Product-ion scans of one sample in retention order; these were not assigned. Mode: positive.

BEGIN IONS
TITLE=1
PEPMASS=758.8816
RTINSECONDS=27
136.9397 208
218.9420 255
234.9151 192
300.9445 504
316.9214 745
332.8914 163
398.9182 162
425.1356 194
464.9585 189
480.9287 452
496.9000 301
562.9168 179
562.9435 124
578.9054 891
594.8852 122
660.8969 338
698.7859 125
758.8786 999
END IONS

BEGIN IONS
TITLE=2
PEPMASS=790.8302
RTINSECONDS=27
136.9401 204
176.8733 74
218.9423 185
234.9169 430
300.9415 73
316.9190 747
332.8934 452
398.9161 210
414.8909 330
430.8806 70
496.8998 469
512.8727 476
594.8697 463
594.8894 170
610.8500 454
692.8477 318
730.8131 92
790.8303 999
END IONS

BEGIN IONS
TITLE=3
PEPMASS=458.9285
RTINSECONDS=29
114.8904 60
136.9386 370
136.9731 179
136.9888 65
278.9458 139
294.9306 799
316.9494 149
316.9796 50
360.9402 449
360.9629 660
376.9361 999
414.9278 113
422.9415 114
458.9319 89
END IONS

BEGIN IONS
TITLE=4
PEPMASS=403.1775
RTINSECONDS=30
59.0658 41
94.9349 103
119.0485 999
121.0040 290
176.8774 140
265.1045 258
283.1182 533
283.1306 266
305.0986 829
320.9411 283
321.1144 473
343.0522 293
385.1840 311
388.1286 312
END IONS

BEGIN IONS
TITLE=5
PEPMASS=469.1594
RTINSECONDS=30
178.8793 9
409.1626 157
452.1654 213
469.1565 999
END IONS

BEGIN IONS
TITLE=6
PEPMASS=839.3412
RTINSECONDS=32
425.1356 372
453.1660 999
839.3372 110
END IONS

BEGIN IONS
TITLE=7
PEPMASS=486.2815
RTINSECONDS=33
99.0956 16
100.1142 149
105.0752 8
121.0593 26
426.1487 114
469.3596 137
486.2829 999
END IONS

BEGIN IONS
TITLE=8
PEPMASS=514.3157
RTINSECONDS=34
83.0874 14
100.1130 139
119.0848 60
135.0827 15
185.0074 7
281.1378 13
295.1113 9
415.2147 104
454.1635 32
512.6780 6
514.3163 999
END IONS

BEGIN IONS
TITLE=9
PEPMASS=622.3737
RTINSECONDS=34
219.1748 967
337.1126 106
387.1786 204
404.2120 45
415.2194 68
453.1630 36
622.3721 999
END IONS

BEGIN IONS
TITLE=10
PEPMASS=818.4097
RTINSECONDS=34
119.0858 116
281.1384 59
387.1811 256
404.2067 135
415.2122 999
432.2384 433
818.4103 199
END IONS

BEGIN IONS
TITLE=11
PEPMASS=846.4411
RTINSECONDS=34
119.0856 142
135.0806 57
281.1385 122
295.1179 37
397.2018 38
415.2106 999
432.2375 485
846.4409 173
END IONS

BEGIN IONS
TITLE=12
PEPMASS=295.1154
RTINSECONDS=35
77.0375 115
105.0698 33
107.0850 45
133.0654 999
149.0270 133
151.0763 241
193.9117 121
249.2217 137
277.2157 489
END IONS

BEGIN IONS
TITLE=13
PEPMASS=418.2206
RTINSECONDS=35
88.1142 34
91.0589 23
104.0603 25
105.0725 36
107.0894 44
117.0729 46
119.0495 23
119.0862 497
120.0880 484
120.1291 30
121.0943 40
122.0984 40
145.0554 44
280.1181 31
383.1586 95
383.2409 24
401.1987 43
418.2226 999
END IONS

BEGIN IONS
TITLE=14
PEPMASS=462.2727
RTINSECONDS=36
107.0896 21
117.0707 22
119.0868 240
120.0890 123
121.0951 36
130.0597 23
135.0825 58
136.0836 39
147.0641 20
282.1493 22
283.1463 46
341.0152 29
399.2128 22
416.2213 111
417.2149 582
445.2188 24
445.2944 23
462.2751 999
END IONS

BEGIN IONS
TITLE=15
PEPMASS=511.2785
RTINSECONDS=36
97.0757 868
437.1933 641
453.1660 999
END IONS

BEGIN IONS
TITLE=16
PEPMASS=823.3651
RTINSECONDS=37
409.1616 213
437.1924 999
823.3663 285
END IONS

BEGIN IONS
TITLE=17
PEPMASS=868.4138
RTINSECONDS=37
453.1652 999
454.1699 909
END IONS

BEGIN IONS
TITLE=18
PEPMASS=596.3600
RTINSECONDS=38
98.0746 33
99.0914 87
181.1706 45
182.0939 47
182.1314 226
182.1662 999
182.1951 38
207.0000 39
415.2136 77
492.1215 80
534.1203 37
535.1527 65
536.1609 975
579.1293 97
596.3542 723
END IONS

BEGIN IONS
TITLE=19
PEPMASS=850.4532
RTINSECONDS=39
119.0864 168
120.0901 118
135.0812 48
281.1380 55
282.1414 48
415.2118 346
416.2155 780
417.2178 999
418.2205 672
419.2251 316
432.2379 162
433.2407 354
434.2472 445
435.2456 379
436.2500 132
437.1914 144
438.1987 55
850.4526 734
END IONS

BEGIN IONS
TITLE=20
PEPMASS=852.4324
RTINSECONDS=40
437.1933 991
438.1979 999
END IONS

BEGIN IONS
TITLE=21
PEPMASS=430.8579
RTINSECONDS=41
98.9833 105
111.0439 112
119.0884 208
133.0647 415
151.0861 52
210.9540 31
279.1216 248
297.1320 389
320.9174 190
395.2939 210
413.1979 86
414.1869 43
414.2084 86
415.2133 999
END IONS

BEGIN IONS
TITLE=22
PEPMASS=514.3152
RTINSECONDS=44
55.0581 6
83.0883 20
100.1138 187
119.0859 77
135.0798 20
281.1391 14
320.0842 6
397.2023 6
415.2125 159
454.1624 40
514.3170 999
END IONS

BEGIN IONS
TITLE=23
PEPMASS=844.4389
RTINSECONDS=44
119.0863 119
263.1303 57
279.1245 114
281.1398 64
395.1877 36
397.2080 35
413.1997 378
415.2109 999
430.2231 230
432.2376 434
437.1945 47
453.1670 33
844.4423 114
END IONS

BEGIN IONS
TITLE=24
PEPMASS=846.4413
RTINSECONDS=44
119.0865 118
135.0816 43
281.1395 97
415.2115 999
432.2384 364
846.4408 137
END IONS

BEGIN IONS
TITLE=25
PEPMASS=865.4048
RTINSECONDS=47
437.1918 201
451.1518 68
451.2084 999
453.1671 184
865.4070 311
END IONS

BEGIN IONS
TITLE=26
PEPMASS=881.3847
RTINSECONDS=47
453.1683 151
467.1812 999
881.3839 161
END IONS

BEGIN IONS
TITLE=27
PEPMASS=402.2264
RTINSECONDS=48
105.0709 46
119.0825 36
133.0658 999
145.1045 31
156.0901 75
171.1186 164
189.1256 71
217.1251 41
235.1331 58
251.1285 595
321.1829 37
339.1967 113
367.1974 57
385.2044 285
402.2319 40
END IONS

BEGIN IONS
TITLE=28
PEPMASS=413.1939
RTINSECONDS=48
105.0701 59
119.0847 113
129.0555 39
133.0656 999
135.0820 80
279.1210 864
395.1870 91
413.1925 612
END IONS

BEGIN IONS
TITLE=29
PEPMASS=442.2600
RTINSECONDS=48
74.0992 23
101.0252 11
107.0936 23
117.0705 8
119.0874 220
129.0502 13
133.0645 9
135.0794 48
207.1003 16
263.1310 61
397.2022 226
407.2330 30
425.2012 47
442.2619 999
END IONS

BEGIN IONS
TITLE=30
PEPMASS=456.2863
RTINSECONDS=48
59.0627 116
88.0765 43
88.1140 999
156.1427 91
235.2132 56
277.2150 61
358.9620 121
375.3241 257
385.3103 204
400.1505 55
403.3240 294
403.3337 83
421.3205 232
421.3340 347
439.3397 269
END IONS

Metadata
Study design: Mice fed a 5% ethanol diet for 10 days were injected with adenovirus expressing shRNA against Bmal1 or a control shRNA (Lacz) to test how Bmal1 knockdown affects liver metabolism. Liver tissue from each group was pooled. Pooled plasma, lipid standards and pooled experiment samples served as QC and standards.
Method: positive mode
Run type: pooled QC
Data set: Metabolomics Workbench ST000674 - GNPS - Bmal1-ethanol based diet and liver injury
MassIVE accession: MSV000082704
